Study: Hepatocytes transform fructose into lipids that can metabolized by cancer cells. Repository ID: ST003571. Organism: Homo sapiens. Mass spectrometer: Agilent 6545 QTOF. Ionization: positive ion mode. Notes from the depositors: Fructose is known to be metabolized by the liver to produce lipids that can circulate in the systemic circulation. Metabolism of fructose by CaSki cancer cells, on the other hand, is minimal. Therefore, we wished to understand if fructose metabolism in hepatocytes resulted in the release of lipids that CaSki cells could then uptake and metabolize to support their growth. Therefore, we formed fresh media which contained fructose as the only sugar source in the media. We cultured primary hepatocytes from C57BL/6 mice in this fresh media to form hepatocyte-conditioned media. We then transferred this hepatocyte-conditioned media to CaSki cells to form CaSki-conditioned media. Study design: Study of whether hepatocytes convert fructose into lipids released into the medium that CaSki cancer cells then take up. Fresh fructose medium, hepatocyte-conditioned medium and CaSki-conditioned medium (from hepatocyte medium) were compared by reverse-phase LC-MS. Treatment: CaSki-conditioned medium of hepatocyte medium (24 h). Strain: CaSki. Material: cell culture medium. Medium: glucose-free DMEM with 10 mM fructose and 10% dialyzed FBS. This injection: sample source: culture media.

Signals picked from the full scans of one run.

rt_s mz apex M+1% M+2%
76 485.4 2.4e3 41 -
76 384.8 3.2e3 11 -
76 385.3 1.5e3 - -
76 361.3 7.4e2 - -
77 1171.3 1.3e3 47 -
77 973.3 2.4e3 39 14
77 990.4 2.4e3 40 18
77 1149.3 2.3e3 40 13
78 995.3 1.1e3 41 -
78 176.1 4.8e3 - -
78 192.1 7.6e2 - -
79 258.1 3.4e4 8 -
79 159.1 3.3e3 - -
79 184.1 2.2e3 - -
79 202.2 5.4e3 18 -
79 166.1 1.0e3 - -
79 219.1 7.0e2 - -
80 192.1 3.4e3 15 -
80 175.1 3.0e3 - -
80 175.1 1.8e3 - -
80 182.1 1.8e3 - -
80 315.1 1.1e3 - -
80 242.9 8.3e2 - -
80 180.1 8.2e2 - -
80 171.1 7.9e2 - -
80 165.1 2.7e3 - -
80 185.1 1.7e3 19 -
80 169.1 1.1e3 - -
80 151.1 1.0e3 - -
80 179.1 9.0e2 - -
81 203.1 1.9e4 2 4
81 166.1 5.4e3 17 14
81 154.1 1.7e3 - -
81 344.2 1.6e3 - -
81 154.1 1.5e3 - -
81 204.1 1.4e3 - -
81 162.1 9.8e2 - -
81 208.1 7.9e2 - -
81 183.1 7.1e2 - -
81 192.2 5.4e3 12 27
81 349.2 2.9e3 - -
81 191.1 2.2e3 - -
81 174.1 2.0e3 - -
81 153.1 1.7e3 - -
81 188.1 8.1e2 - -
81 239.2 7.9e2 - -
81 153.1 7.8e2 - -
82 437.2 2.6e3 - -
82 180.1 1.7e3 - -
82 275.1 1.3e3 - -
82 165.1 1.1e3 - -
82 152.1 1.1e3 - -
82 150.1 1.1e3 - -
82 521.3 8.8e2 - -
82 319.1 8.1e2 - -
82 433.3 7.3e2 - -
82 565.4 7.2e2 - -
82 155.1 7.0e2 - -
82 393.2 6.2e3 - -
82 608.4 1.2e3 - -
82 167.2 1.1e3 - -
82 363.1 8.3e2 - -
82 181.2 6.8e2 - -
83 280.1 1.2e4 8 -
83 344.2 3.5e3 - -
83 221.0 2.4e3 - -
83 219.1 1.6e3 - -
83 214.1 1.5e3 - -
83 197.1 1.2e3 - -
83 253.1 9.1e2 - -
83 652.4 8.3e2 - -
83 194.1 8.1e2 - -
83 297.1 7.4e2 - -
83 226.0 1.5e3 - -
83 155.2 8.1e2 - -
83 423.2 7.3e2 - -
84 349.2 1.0e4 - -
84 564.4 1.8e3 - -
84 219.1 1.1e3 - -
84 195.2 8.9e2 - -
84 217.0 6.8e2 - -
84 437.2 6.3e3 22 -
84 162.1 5.2e3 8 -
84 203.1 4.1e3 - -
84 525.3 2.4e3 33 -
84 164.0 1.9e3 - -
84 569.3 1.5e3 37 -
84 613.3 7.2e2 - -
85 393.2 1.0e4 17 5
85 481.3 4.4e3 21 -
85 520.3 2.8e3 - -
85 231.1 2.1e3 - -
85 183.1 1.3e3 - -
85 415.3 1.3e3 - -
85 249.1 8.6e2 - -
85 467.2 7.7e2 - -
85 298.0 7.0e2 - -
85 432.3 6.0e3 21 -
85 210.1 4.8e3 12 -
85 476.3 4.3e3 27 -
85 227.0 2.7e3 - -
85 312.0 2.1e3 - -
85 200.0 1.2e3 - -
85 175.1 1.2e3 - -
85 220.1 9.9e2 - -
85 235.2 9.8e2 - -
85 379.2 9.0e2 - -
85 383.1 6.6e2 - -
86 176.1 1.4e4 7 -
86 349.2 1.4e4 16 -
86 167.1 1.9e3 15 -
86 274.1 1.3e3 - -
86 384.8 1.3e3 - -
86 166.1 9.7e2 - -
86 397.1 7.7e2 - -
86 319.1 7.3e2 - -
86 305.2 1.9e4 13 2
86 316.2 1.4e4 16 4
86 388.3 7.3e3 20 -
86 371.2 2.8e3 29 -
86 335.2 1.1e3 - -
86 271.0 1.0e3 - -
86 356.1 9.2e2 - -
86 291.1 8.8e2 - -
86 418.3 7.0e2 - -
86 497.2 6.9e2 - -
87 261.1 1.5e4 9 11
87 283.2 8.4e3 14 6
87 327.2 6.8e3 17 -
87 344.2 6.7e3 17 11
87 365.2 2.2e3 22 -
87 300.2 2.0e3 - -
87 409.2 1.5e3 - -
87 173.1 1.1e3 - -
87 216.1 1.0e3 - -
87 453.2 9.3e2 - -
87 247.1 7.2e2 - -
87 152.1 3.1e4 8 -
87 170.1 1.7e4 8 3
87 217.1 9.1e3 9 -
87 239.1 4.2e3 17 -
87 321.1 2.1e3 - -
87 245.1 1.3e3 - -
87 190.1 1.0e3 - -
87 177.1 9.3e2 - -
87 181.0 7.4e2 - -
88 195.1 1.4e3 - -
88 402.3 9.5e2 - -
88 289.1 7.1e2 - -
88 277.1 1.3e3 - -
88 358.2 9.7e2 - -
88 150.1 9.5e2 - -
88 446.3 7.1e2 - -
89 297.2 7.3e2 - -
90 264.9 8.1e2 - -
90 245.1 6.9e2 - -
91 242.9 9.1e2 - -
92 283.2 1.3e3 - -
92 599.4 9.9e3 32 7
92 215.1 1.1e3 - -
93 513.4 1.1e3 32 -
93 882.6 1.9e3 50 -
93 1051.7 6.9e2 61 -
94 526.4 5.5e3 27 -
94 441.8 3.7e3 18 -
94 165.1 1.7e3 - -
94 206.2 9.6e2 - -
94 351.6 7.3e2 - -
94 526.9 3.3e3 10 -
94 156.1 2.9e3 14 -
94 442.3 2.0e3 - -
94 351.2 1.2e3 - -
95 405.1 1.3e3 - -
96 166.1 1.9e3 - -
96 215.1 1.3e3 - -
96 273.2 1.3e3 - -
96 389.1 9.8e2 - -
96 264.2 7.1e2 - -
96 192.2 1.4e3 - -
97 206.2 1.4e3 - -
97 309.1 1.0e3 - -
97 203.1 6.9e2 - -
97 367.1 4.4e4 15 5
97 160.0 4.3e3 - -
97 430.2 3.2e3 25 -
97 181.2 7.0e2 - -
97 220.0 6.8e2 - -
98 335.1 6.1e3 18 7
98 217.1 1.3e3 - -
98 616.8 7.6e2 - -
98 440.9 8.6e2 - -
101 192.1 7.4e3 13 -
101 278.2 2.4e3 28 -
102 220.1 8.3e2 - -
102 309.2 1.6e3 - -
103 331.2 1.7e3 22 -
104 334.3 9.2e2 - -
104 266.2 2.4e3 - -
104 244.2 7.3e2 - -
104 208.2 7.0e2 - -
105 198.2 1.8e3 - -
106 226.2 6.3e3 16 -
107 367.3 1.6e3 - -
107 184.2 7.1e2 - -
108 451.2 8.3e2 - -
108 278.2 7.1e2 - -
108 384.3 1.9e3 25 -
109 367.3 1.7e3 - -
109 171.1 1.6e3 - -
110 583.9 1.4e3 - -
110 583.4 1.8e3 33 -
113 250.2 7.3e2 - -
113 248.2 1.1e3 - -
113 193.1 6.9e2 - -
114 228.2 1.9e3 15 -
114 713.4 9.9e2 41 -
114 200.2 8.8e2 - -
114 368.3 6.8e2 - -
115 446.2 9.0e2 - -
116 489.3 4.0e3 - -
116 442.3 2.8e3 22 -
116 163.1 7.4e2 - -
116 460.3 4.5e3 - -
116 427.1 1.2e3 25 -
117 488.3 1.4e4 28 6
117 425.1 1.2e4 - -
117 159.1 7.4e2 - -
117 249.1 3.3e3 - -
117 269.1 1.4e3 - -
117 811.3 1.2e3 - -
118 410.2 3.5e3 17 -
118 203.1 6.7e2 - -
118 369.2 9.2e3 23 -
118 426.1 2.6e3 - -
118 446.2 1.4e3 - -
119 387.2 7.9e5 22 2
119 474.3 9.9e4 22 3
119 267.1 8.3e4 12 -
119 431.2 2.3e4 22 -
119 790.4 1.3e4 43 12
119 795.3 2.2e3 49 16
119 503.3 1.6e3 32 -
119 265.1 1.6e3 17 -
119 461.3 1.4e3 - -
119 404.2 1.2e5 19 3
119 409.2 1.6e4 - -
119 281.1 1.2e4 16 -
119 263.1 1.8e3 18 -
120 489.3 3.8e3 - -
123 513.3 7.2e2 - -
124 500.4 2.3e3 29 -
124 426.3 1.3e3 30 -
124 491.3 7.2e2 - -
126 254.2 6.6e2 - -
128 274.3 1.6e3 21 -
130 788.5 7.4e2 57 -
130 744.5 7.2e2 - -
131 700.4 7.1e2 - -
132 484.3 1.0e3 - -
132 173.2 7.7e2 - -
133 244.3 9.0e2 - -
134 172.2 5.2e3 - -
134 558.4 1.5e3 30 -
137 240.2 9.2e2 - -
138 343.3 1.7e3 - -
139 498.8 7.0e2 - -
140 159.0 3.8e3 - -
141 924.8 9.7e2 - -
142 226.3 2.5e3 23 -
144 409.2 1.0e3 - -
146 267.1 1.8e3 - -
146 237.1 1.6e3 - -
146 431.2 7.1e2 - -
146 320.3 1.8e3 - -
147 313.2 7.8e2 - -
148 387.2 4.9e3 22 -
148 237.1 2.4e3 - -
148 488.3 2.2e3 33 -
148 379.2 8.3e2 - -
148 474.3 3.1e3 25 -
148 616.5 9.6e2 40 -
149 369.2 7.2e2 - -
149 456.3 9.9e2 - -
150 528.9 8.6e2 - -
151 352.9 3.4e3 - -
151 748.8 1.4e3 - -
152 199.0 4.7e3 - -
152 396.9 1.6e3 - -
153 186.2 6.9e2 - -
154 487.4 1.2e3 - -
156 473.4 9.0e2 - -
157 290.3 9.9e2 - -
158 304.3 1.2e3 35 -
162 177.0 8.6e3 - -
165 288.3 1.1e3 - -
165 369.2 1.4e3 - -
166 550.9 1.8e3 - -
166 456.3 1.3e3 - -
166 470.3 8.1e2 - -
168 280.2 2.6e3 23 -
168 219.2 2.1e3 22 -
169 1122.7 7.7e2 - -
170 327.1 2.4e3 29 -
171 572.9 1.9e3 - -
175 449.1 8.6e2 - -
180 625.4 7.5e2 - -
181 515.4 1.5e3 - -
182 487.4 1.5e3 37 -
182 501.4 2.6e3 34 -
183 587.4 8.4e2 - -
183 603.4 9.6e2 - -
184 543.3 9.0e2 - -
185 581.4 9.8e2 - -
185 565.4 7.8e2 - -
187 334.2 8.1e2 - -
187 726.8 1.2e3 - -
188 559.4 1.1e3 - -
188 537.4 1.1e3 - -
188 643.6 6.6e2 42 -
188 559.9 8.4e2 - -
190 537.9 7.1e2 - -
191 521.3 7.0e2 - -
192 437.4 1.1e3 41 -
192 980.6 6.6e2 59 -
193 936.6 7.0e2 - -
194 493.4 1.1e3 - -
195 471.3 1.1e3 - -
195 892.5 1.1e3 47 -
197 748.8 1.2e3 - -
197 848.5 9.0e2 - -
197 449.3 8.1e2 - -
197 1100.8 7.6e2 - -
200 836.6 7.7e2 - -
202 748.8 1.3e3 - -
202 286.3 1.1e3 24 -
202 804.5 9.4e2 - -
205 792.6 9.5e2 42 -
206 284.3 8.9e2 - -
207 760.5 1.1e3 46 -
209 748.5 1.4e3 41 -
209 716.4 7.6e2 - -
212 704.5 1.5e3 - -
215 660.5 1.7e3 37 -
218 515.4 2.7e3 32 -
218 374.9 2.1e3 - -
218 529.4 1.2e3 - -
219 314.3 1.9e3 - -
219 924.8 9.6e2 - -
220 501.4 1.7e3 37 -
220 616.5 2.1e3 - -
220 286.3 8.4e2 - -
221 268.3 1.4e3 - -
222 573.4 7.8e2 - -
222 284.3 7.2e2 - -
223 572.4 2.3e3 - -
228 528.4 3.1e3 20 -
233 484.4 3.4e3 24 -
236 441.4 1.0e3 - -
239 440.4 4.0e3 - -
240 546.4 7.1e2 - -
240 379.3 1.1e3 - -
241 520.3 6.6e2 - -
243 396.3 3.3e3 22 -
246 371.2 1.2e3 - -
247 335.3 1.8e3 23 -
249 352.3 1.4e3 - -
251 291.3 1.2e3 - -
256 946.8 8.8e2 - -
256 232.2 3.9e3 20 -
256 748.8 1.2e3 - -
260 854.6 8.1e2 - -
261 810.6 9.5e2 - -
264 529.4 1.3e3 - -
265 369.1 1.7e3 31 -
265 515.4 1.2e3 37 -
265 766.5 1.1e3 44 -
265 543.4 8.2e2 - -
266 529.4 1.7e3 41 -
269 496.3 1.2e3 - -
269 372.3 7.4e2 - -
272 722.5 1.6e3 34 -
272 595.4 7.1e2 - -
274 644.5 7.0e2 - -
277 678.5 1.6e3 45 -
277 249.1 1.6e3 - -
277 562.3 7.3e2 - -
277 369.1 9.6e2 - -
278 506.3 3.6e3 34 -
278 489.2 1.3e4 31 7
278 590.3 3.9e3 38 -
278 369.2 1.6e3 21 -
278 600.5 9.2e2 - -
279 576.3 1.9e4 33 -
279 533.3 7.4e2 46 -
280 634.5 1.9e3 - -
281 556.4 1.3e3 - -
281 283.3 8.1e2 - -
282 635.5 8.0e2 - -
286 590.4 1.7e3 42 -
286 283.3 8.0e2 - -
